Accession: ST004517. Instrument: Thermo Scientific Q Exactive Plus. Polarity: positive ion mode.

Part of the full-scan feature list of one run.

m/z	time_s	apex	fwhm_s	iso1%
557.840	642	1.1e6	6	56
572.102	642	1.0e6	6	93
590.321	642	9.1e5	4	72
588.683	642	7.7e5	4	99
556.327	642	6.8e5	6	62
575.677	642	5.9e5	3	-
569.667	642	5.5e5	4	87
163.039	643	2.3e6	6	10
569.097	643	1.0e6	6	-
606.134	643	4.0e6	4	-
605.883	643	3.6e6	4	92
587.365	643	2.3e6	6	74
601.878	643	1.6e6	4	36
606.635	643	1.4e6	4	-
601.627	643	1.3e6	4	89
597.621	643	1.3e6	4	39
593.365	643	1.3e6	4	40
589.107	643	1.2e6	4	49
588.856	643	1.2e6	4	78
593.114	643	1.2e6	4	80
568.846	643	9.2e5	6	69
570.339	643	8.2e5	6	52
488.514	643	6.7e5	3	-
606.886	643	5.9e5	3	-
488.314	643	5.7e5	4	-
471.487	643	5.1e5	4	-
587.616	644	2.8e6	5	-
597.370	644	1.1e6	4	83
583.360	644	1.1e6	5	-
574.847	644	9.4e5	5	50
588.118	644	9.4e5	5	-
570.590	644	9.2e5	4	36
583.109	644	9.0e5	6	68
574.596	644	8.7e5	4	66
579.103	644	8.6e5	5	-
578.852	644	8.0e5	6	72
620.385	645	3.9e6	4	87
563.322	645	2.2e6	6	48
595.694	645	1.6e6	6	83
614.709	645	1.3e6	4	88
592.325	645	1.3e6	8	57
609.034	645	9.9e5	4	-
649.387	645	9.9e5	4	63
580.104	645	9.8e5	6	-
554.809	645	9.3e5	6	56
603.358	645	8.8e5	4	95
579.853	645	8.3e5	6	74
740.369	645	5.9e5	4	36
590.018	645	5.9e5	4	121
584.343	645	5.0e5	4	78
571.002	645	4.9e5	6	141
629.361	646	3.6e6	4	66
617.141	646	3.2e6	3	-
616.890	646	2.6e6	3	88
598.622	646	2.6e6	5	-
598.372	646	2.2e6	6	74
620.848	646	1.6e6	4	47
612.884	646	1.4e6	3	-
604.371	646	1.3e6	3	48
612.633	646	1.2e6	3	70
600.114	646	1.2e6	3	-
608.376	646	1.2e6	3	83
608.627	646	1.2e6	3	38
617.642	646	1.2e6	3	-
604.120	646	1.1e6	3	86
599.863	646	9.5e5	4	-
594.115	646	8.2e5	6	82
612.332	646	8.2e5	4	66
585.602	646	8.1e5	4	80
609.328	646	8.0e5	5	35
581.596	646	7.7e5	5	36
599.124	646	7.1e5	5	-
483.698	646	7.0e5	3	-
497.520	646	6.9e5	6	-
480.293	646	6.8e5	3	-
483.497	646	6.6e5	3	-
589.859	646	6.4e5	6	113
480.092	646	5.4e5	3	-
487.304	646	5.2e5	3	-
581.847	646	5.2e5	4	-
487.104	646	4.9e5	3	-
613.386	646	4.7e5	2	-
497.319	647	1.0e6	5	-
590.109	647	8.5e5	5	-
585.854	647	8.4e5	4	33
497.119	647	8.4e5	5	-
508.311	647	5.0e5	4	-
442.316	648	8.9e5	3	-
481.055	648	8.4e5	4	-
371.258	648	7.6e5	3	-
628.147	648	2.5e6	4	39
635.060	648	2.5e6	4	90
627.896	648	2.0e6	4	87
609.629	648	2.0e6	6	-
506.125	648	1.8e6	3	-
609.378	648	1.6e6	5	81
505.924	648	1.6e6	3	-
610.368	648	1.4e6	5	94
506.325	648	1.3e6	3	-
615.378	648	1.2e6	6	-
